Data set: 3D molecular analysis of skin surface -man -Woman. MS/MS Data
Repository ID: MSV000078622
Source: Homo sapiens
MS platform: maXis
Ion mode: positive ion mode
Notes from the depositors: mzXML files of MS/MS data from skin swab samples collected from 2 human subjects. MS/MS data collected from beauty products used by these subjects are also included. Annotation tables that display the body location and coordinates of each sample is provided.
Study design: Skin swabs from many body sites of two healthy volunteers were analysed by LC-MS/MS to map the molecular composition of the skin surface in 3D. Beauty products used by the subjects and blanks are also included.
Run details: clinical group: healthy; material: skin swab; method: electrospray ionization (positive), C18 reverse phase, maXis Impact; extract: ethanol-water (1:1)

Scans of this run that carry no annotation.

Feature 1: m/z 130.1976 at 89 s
strong (>30%): 113.9630 114.0969 128.0713

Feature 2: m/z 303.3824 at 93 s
strong (>30%): 109.1028 131.0041 139.0308 151.0117 155.0633 197.0462 202.1965 207.8518 242.0054 285.2736
medium (5-30%): 249.1459

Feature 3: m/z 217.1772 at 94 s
strong (>30%): 103.0716 129.0549 147.9511 170.1537 171.1050 173.0130 184.1072
medium (5-30%): 140.9777

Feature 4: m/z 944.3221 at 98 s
strong (>30%): 134.9689 134.9989 281.1023 324.0492 365.1038 384.4590 414.1190 475.9809 555.2349 620.8409 626.9890 657.9692 675.0132 723.9688 728.8812 768.1058 800.9924 825.3049 834.9305 890.6403 941.9527
medium (5-30%): 338.8135 483.2101

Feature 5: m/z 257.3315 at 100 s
strong (>30%): 120.0842 129.0527 135.0453 135.0777 136.0136 139.1245 158.0157 186.9694 189.0100 190.0949 195.9554 197.0935 199.1043 208.2276 215.0182 219.0193 237.1882 237.2204 239.1473 240.1546 243.1550 251.7151 255.1704 255.2632 255.7785
medium (5-30%): 216.1225 219.2108 239.1720

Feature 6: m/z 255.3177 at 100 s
strong (>30%): 98.9918 103.0737 111.1175 133.0433 145.0131 154.1255 163.1112 167.9212 174.0326 184.8992 185.9776 193.0555 193.0804 201.1931 215.0211 217.0039 217.0977 218.8221 223.0514 237.2195 253.0990
medium (5-30%): 185.0237

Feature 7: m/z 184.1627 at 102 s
strong (>30%): 141.9599 159.9728
medium (5-30%): 97.9650 98.9681 100.9555 102.9586 109.1008 121.0543 123.0504 125.9812 127.9677 137.0993 139.9613 142.9741 145.9275 153.0553 154.1552 157.9908 168.1095

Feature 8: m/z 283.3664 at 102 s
strong (>30%): 125.1295 128.0578 166.9969 167.1435 194.9957 209.2080 216.2045 223.0912 237.1025 243.2326 247.2429 264.1001 281.1326
medium (5-30%): 136.1529 172.8430 184.1019 188.9828 219.1048 237.1454 243.1271 244.0370 246.2334 267.2655 281.0992
weak (<5%): 206.0512

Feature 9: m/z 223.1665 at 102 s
strong (>30%): 141.9582 144.9917 160.9837 172.1140 174.0748 174.9896 180.1413 182.9793 186.9097 195.1125 197.1272 200.9196 200.9901 204.0682 205.2068 207.0265 221.0739 221.1123 221.1330

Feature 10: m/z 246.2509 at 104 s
strong (>30%): 128.9511 150.0255 156.0735 184.9427 200.9733 201.1393 207.0237 207.1297 227.1266 228.9776 244.1616
medium (5-30%): 189.0076 229.1101

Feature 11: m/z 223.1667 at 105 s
strong (>30%): 116.0522 128.9715 141.9625 142.0170 152.9226 155.9989 156.9746 157.0819 161.0267 161.0923 162.1117 172.1245 174.0775 180.9354 181.1443 182.9618 182.9968 189.0623 194.0690 195.0876 195.1237 202.1060 205.0815 207.1010 209.2456 221.0799 223.1646
medium (5-30%): 161.0065

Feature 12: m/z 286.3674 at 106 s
strong (>30%): 128.9331 148.1499 150.1230 173.1520 182.9484 185.1186 192.0314 210.2542 215.2023 216.8312 223.2003 225.1069 229.1823 229.2065 234.8469 239.0492 241.0067 244.2300 252.2050 256.0717 257.9889 265.2430 267.1487 273.0677 284.0295
medium (5-30%): 241.0901 255.1587

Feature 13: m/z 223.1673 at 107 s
strong (>30%): 111.1156 117.9116 141.9556 143.0623 161.9775 181.9486 182.9645 182.9888 185.0997 186.9995 189.1307 196.0114 203.0179 205.9743 209.9370 219.1463 221.0858 223.1706
medium (5-30%): 86.9086 93.0285 142.9599 162.9975 180.0666 182.9080 201.1313 205.0729 221.2189

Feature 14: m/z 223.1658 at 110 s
strong (>30%): 126.9905 138.9979 141.9552 149.0205 159.9699 164.9334 168.0580 174.9948 177.0457 180.1359 182.9533 182.9832 184.9534 192.1388 200.9675 207.1323 221.0294 221.0856
medium (5-30%): 190.1279

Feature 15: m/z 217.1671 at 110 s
strong (>30%): 84.9002 144.0792 146.9943 163.0224 173.1073 174.9895 183.0909 183.1205 190.9904 215.0854
medium (5-30%): 171.1338

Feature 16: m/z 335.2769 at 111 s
strong (>30%): 115.0403 138.9907 146.9773 150.9699 151.0066 171.0660 197.0460 224.0956 238.1175 240.9971 247.0144 251.1439 274.0809 276.8947 284.0726 291.0232 314.8880 316.1180 324.6693 325.1714 329.1844 333.1422 333.1676
medium (5-30%): 158.1908 317.9177 323.8344

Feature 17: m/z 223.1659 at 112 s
strong (>30%): 98.9581 116.9691 141.9565 151.8881 161.0036 161.9721 166.7988 182.9561 182.9803 187.2224 189.7712 200.9842 201.0293 202.0858 205.9996 207.0994 207.1350 208.0237 212.0117 221.0853 221.2274
medium (5-30%): 123.0414 186.1153 193.9965 216.1311

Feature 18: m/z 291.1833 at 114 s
strong (>30%): 123.0430 139.0378 160.1311 165.0517
medium (5-30%): 97.0258 107.0485 117.9719 118.0584 129.1069 132.0513 136.0924 137.1367 140.0383 141.1053 147.0666 153.0650 166.0605 169.0498 185.9428 188.0537 202.9552 207.0701 218.1367 240.0527 249.0733 253.9931 273.2218 274.2152

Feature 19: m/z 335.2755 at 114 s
strong (>30%): 133.0134 133.1076 137.0551 139.0728 151.0041 151.0922 160.9986 167.0687 188.0728 189.0455 189.0729 195.1317 195.8885 220.8902 249.0011 251.0209 255.1169 267.9359 275.1459 278.2108 313.2236 316.1250 318.1164 318.3010 322.0394 333.2039 333.2838
medium (5-30%): 266.7776

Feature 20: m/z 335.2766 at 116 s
strong (>30%): 167.0609 181.0849 195.1233 201.1252 207.0633 217.9544 235.1392 241.9523 252.9760 291.0230 310.1637 317.1481 319.2707 321.0473 330.7674 333.2073
medium (5-30%): 300.8743 309.9920

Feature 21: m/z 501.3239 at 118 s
strong (>30%): 93.0417 134.9111 141.9930 183.1984 234.0939 245.0885 255.0183 287.0955 310.1568 337.0394 346.1227 377.0354 379.6556 385.8765 398.6962 399.1651 418.8091 423.1120 441.9063 451.0894 454.1113 482.2395 485.1803 499.1424 499.2313

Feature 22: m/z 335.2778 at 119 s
strong (>30%): 134.9989 151.9371 167.0677 167.8592 168.0732 173.0495 183.1338 206.0510 229.1156 234.1882 245.9959 253.8788 261.0625 266.0143 271.0913 271.1372 273.0047 275.0798 284.0424 284.0994 293.8951 303.1185 316.1179 317.1340 323.1686 333.1747 333.2183 335.2773

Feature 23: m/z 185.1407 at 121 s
strong (>30%): 80.8894 85.8728 97.9677 109.0653 112.0761 113.9587 114.9315 119.0855 123.0812 125.0605 125.9861 134.0091 137.0971 141.0510 141.0935 141.9568 153.0553 155.0692 155.0971 159.9649 160.9634 165.0905 166.0930 167.0691 167.1013 169.0821 183.1002
medium (5-30%): 170.0578

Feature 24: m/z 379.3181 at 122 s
strong (>30%): 102.0520 181.0798 182.0853 195.0874 199.0960 205.0955 233.0419 235.0754 249.0232 251.0810 261.0948 289.1053 289.2542 304.1416 315.1707 319.1786 323.1046 348.6787 359.1819 360.1442 360.2047 368.1979 377.1555
medium (5-30%): 135.8767 244.2795 264.3297 343.0683

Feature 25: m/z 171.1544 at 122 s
strong (>30%): 109.0986 115.0511 123.9437 125.9589 130.0061 153.0529 169.0474

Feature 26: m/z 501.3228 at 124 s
strong (>30%): 110.0692 154.1378 177.0565 181.0851 191.0453 195.0790 229.0645 229.1127 254.0470 260.1792 275.7437 292.1207 299.1375 306.1436 312.0521 315.1282 317.0811 341.7684 343.1087 356.6935 376.0549 377.1438 415.2659 418.6993 441.1748 445.1416 492.9692 497.5612

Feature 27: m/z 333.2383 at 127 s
strong (>30%): 137.0568 167.0684
medium (5-30%): 114.1012 127.9746 138.0612 168.0684 183.0749 190.0183 193.1000 201.1285 206.9665 227.0546 261.1659 261.8255 263.0569 266.0733 267.0674 271.0886 273.0217 278.1216 283.0947 289.0211 303.1270 315.1216 315.9594 316.1107 330.1822 331.0577

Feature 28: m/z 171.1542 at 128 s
strong (>30%): 93.0344 111.0067 128.9852 130.0110 146.9971 151.0364 155.1082 161.1810 169.0547 169.0866
medium (5-30%): 112.0953 125.0563 135.9258 142.9816

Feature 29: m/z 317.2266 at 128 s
strong (>30%): 107.0489 133.0529 153.0557 179.0329 194.0554 197.0784 204.0742 209.0789 259.0355 261.1020 281.0974 315.1303
medium (5-30%): 123.1191 133.9610 145.1022 165.0692 167.0744 199.0993 210.0901 211.0949 228.0004 229.0893 246.1684 251.1037 253.8861 263.0866 298.1721 315.2210

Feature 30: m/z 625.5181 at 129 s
strong (>30%): 97.0790 145.1022 151.8273 155.1156 171.0743 217.0367 225.0863 241.0102 245.1143 268.1582 276.0023 282.1083 286.1129 291.1226 307.8144 342.9660 383.1037 389.1602 390.1815 400.6507 416.7323 443.1971 451.1817 526.2966 533.4740 537.7336 546.2246 574.6075

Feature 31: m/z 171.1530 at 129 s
strong (>30%): 95.1168 110.9753 123.0396 125.0897 128.9513 130.0019 130.9884 131.9283 132.0061 141.0632 152.9917 169.0452

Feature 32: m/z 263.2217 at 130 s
strong (>30%): 116.0695 120.0821 149.0014 149.1326 189.0762 233.1579 261.1246
medium (5-30%): 218.0757 219.0700 219.1583 224.9968 230.1567 232.1655 261.0795

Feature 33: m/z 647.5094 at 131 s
strong (>30%): 99.0534 118.0695 143.1171 186.0024 221.0504 227.0727 244.9895 265.1103 266.0605 275.0839 277.0796 295.1115 297.1214 310.1085 330.1064 339.1587 343.1278 346.1236 388.1518 398.4112 404.1909 415.4047 481.1097 510.1620 565.2491 629.2596 629.3119 633.2841

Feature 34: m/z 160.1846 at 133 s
strong (>30%): 102.0883 114.1352 115.0725 126.0438 128.9895 139.9780 140.9803 148.9963 157.8809

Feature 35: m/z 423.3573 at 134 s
strong (>30%): 154.0664 154.1356 165.1124 183.0587 185.9425 194.7959 213.1115 236.9648 240.0963 241.1457 249.1239 268.0777 271.0885 290.9117 291.0797 295.1933 300.1023 324.1680 327.0800 332.1283 345.1430 357.1939 379.1951 382.2312 399.1460 407.9678 415.1165 418.3498

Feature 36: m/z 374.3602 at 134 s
strong (>30%): 187.1329 207.1325 318.0318 353.1852 357.2107 358.2145
medium (5-30%): 78.8993 145.0852 179.0640 186.0809 195.1265 198.0587 198.0843 199.0147 211.0021 213.1144 219.0313 251.1506 276.0349 281.0394 281.0761 291.0338 308.7013 313.1291 323.2158 331.1554 333.1572 338.0929

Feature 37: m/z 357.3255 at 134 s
strong (>30%): 106.0874 129.1003 132.0996 159.0983 173.0734 183.0318 190.0841 193.0862 196.0615 199.0737 213.9868 215.1030 227.0576 229.1190 234.9445 241.1241 265.1004 267.0446 271.0656 298.9900 303.1122 310.0312 313.0974 314.1087 332.1374 355.1736 355.2036 355.6875

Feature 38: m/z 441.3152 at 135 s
strong (>30%): 117.0683 123.0416 141.0559 159.0858 181.0907 197.1161 201.0071 229.0919 235.1092 245.1762 259.0703 259.1343 281.0974 320.0006 323.2193 351.1314 365.2604 365.6864 384.1125 395.1477 399.0665 420.4280 421.1545 423.2151 426.1141 437.7841 438.7422 439.1898

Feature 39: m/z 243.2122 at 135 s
strong (>30%): 197.1264
medium (5-30%): 91.9854 99.0438 127.0668 130.0579 132.1011 133.1032 141.0653 143.1003 146.0695 149.1032 153.0924 169.1148 179.8797 183.0937 184.9481 185.0780 198.1259 201.0268 203.0320 205.0472 211.1286 214.0799 224.1421 225.1307 226.1247 241.1009 241.1462

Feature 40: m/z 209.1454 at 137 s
strong (>30%): 137.1323 147.0766 153.0876 155.9170 158.0360 169.1252 170.1204 174.1222 185.9807 193.0835 194.0580

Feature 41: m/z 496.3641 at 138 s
strong (>30%): 117.1181 125.0564 137.0207 140.9877 153.0507 154.0596 181.0670 185.0806 186.0832 202.0471 208.9525 209.0773 223.0997 227.0910 251.0929 252.0981 252.1425 269.1270 271.1678 276.1348 281.0968 299.1123 300.1168 320.1224 400.0578 404.1436 464.2096 473.2345

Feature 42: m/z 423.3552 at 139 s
strong (>30%): 115.0343 147.0406 162.1906 174.0989 181.0429 185.0513 205.0619 209.0791 213.1207 229.1135 254.7716 258.1717 263.0962 268.0639 270.9941 294.1147 332.1346 340.1273 346.1093 352.2704 366.3572 380.1381 382.1854 384.1017 391.7043 397.1260 402.0622 421.3229

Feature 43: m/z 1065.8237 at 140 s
strong (>30%): 647.2953
medium (5-30%): 135.1431 169.0895 211.0174 265.0982 303.0752 318.1323 320.1514 322.0661 436.0389 442.1431 467.1731 480.5003 501.1597 527.1107 553.2986 561.2604 626.3101 633.9822 648.2957 649.2966 650.2999 761.0236 795.5773 812.8723 917.2244 928.1219 930.0446

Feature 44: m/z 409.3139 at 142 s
strong (>30%): 95.0531 120.0762 123.1173 147.0434 189.0441 198.9624 211.1101 221.0898 223.1003 241.0048 251.1172 254.1185 254.9407 269.1865 281.1476 291.0795 313.0320 317.0937 332.1355 339.2225 343.1441 347.1068 351.8943 352.1780 353.2804 396.9368 405.8586 407.2387

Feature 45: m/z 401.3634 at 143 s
strong (>30%): 115.0816 120.0653 125.0924 131.0841 133.0835 136.9326 147.1134 154.0820 156.0245 189.1015 195.1164 204.8830 207.1214 225.1408 243.1565 244.1286 251.1014 269.1212 277.0621 278.1130 291.0761 339.0905 339.1968 356.1586 385.4259 389.8920 393.9020 399.1997

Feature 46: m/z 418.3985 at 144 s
strong (>30%): 401.2406 402.2455
medium (5-30%): 161.0628 173.0795 189.1124 191.0052 200.0726 207.1049 208.1169 211.1130 211.1621 228.0762 230.0880 231.1245 241.0635 244.1286 249.1157 252.1525 273.1019 290.2178 301.1146 304.1816 313.6590 314.1913 375.1780 375.8798 386.0706 400.4649

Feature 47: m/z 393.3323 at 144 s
strong (>30%): 110.0699 123.0820 130.0500 141.0684 165.0723 179.0463 195.0608 195.0997 209.0785 211.0696 216.0887 277.1747 279.1559 301.1043 312.0998 314.1808 327.6540 339.1968 344.9414 346.9955 357.8579 360.1313 360.2030 388.6985 390.7136 390.8552 390.9732 391.1975

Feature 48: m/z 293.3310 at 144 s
strong (>30%): 160.1302 165.0544 193.1286 291.0810
medium (5-30%): 80.9848 95.0492 97.0284 102.0908 129.1235 139.0373 142.1244 143.0534 145.0619 157.0976 189.0632 209.0739 226.0673 232.9005 237.0303 250.1060 254.8644 264.1210 272.0638 273.2212 275.1642 290.6925 291.1073 291.1607

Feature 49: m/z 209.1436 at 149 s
strong (>30%): 113.1241 145.9694 147.1208 149.0962 151.1153 159.9839 170.9554 176.9783 186.9924 207.0965

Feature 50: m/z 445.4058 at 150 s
strong (>30%): 132.1141 151.0737 155.0345 157.1002 177.0524 187.1122 209.0798 233.1316 251.0984 257.0675 259.1166 261.1577 287.1434 302.2070 303.0550 314.0364 338.1168 349.7106 356.2114 383.2144 387.6991 399.1046 407.2551 420.7569 435.2175 437.6909 443.2367 443.4964

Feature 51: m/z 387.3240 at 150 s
strong (>30%): 127.0047 133.0971 144.0716 147.1135 148.9705 149.0992 168.1494 177.1107 177.1292 189.1263 207.1380 208.1414 209.0741 216.1035 225.1470 229.1143 299.2739 305.9648 314.0787 343.0927 344.3507 355.1456 367.1893 369.1096 371.2277 372.2289 373.2307 385.2210
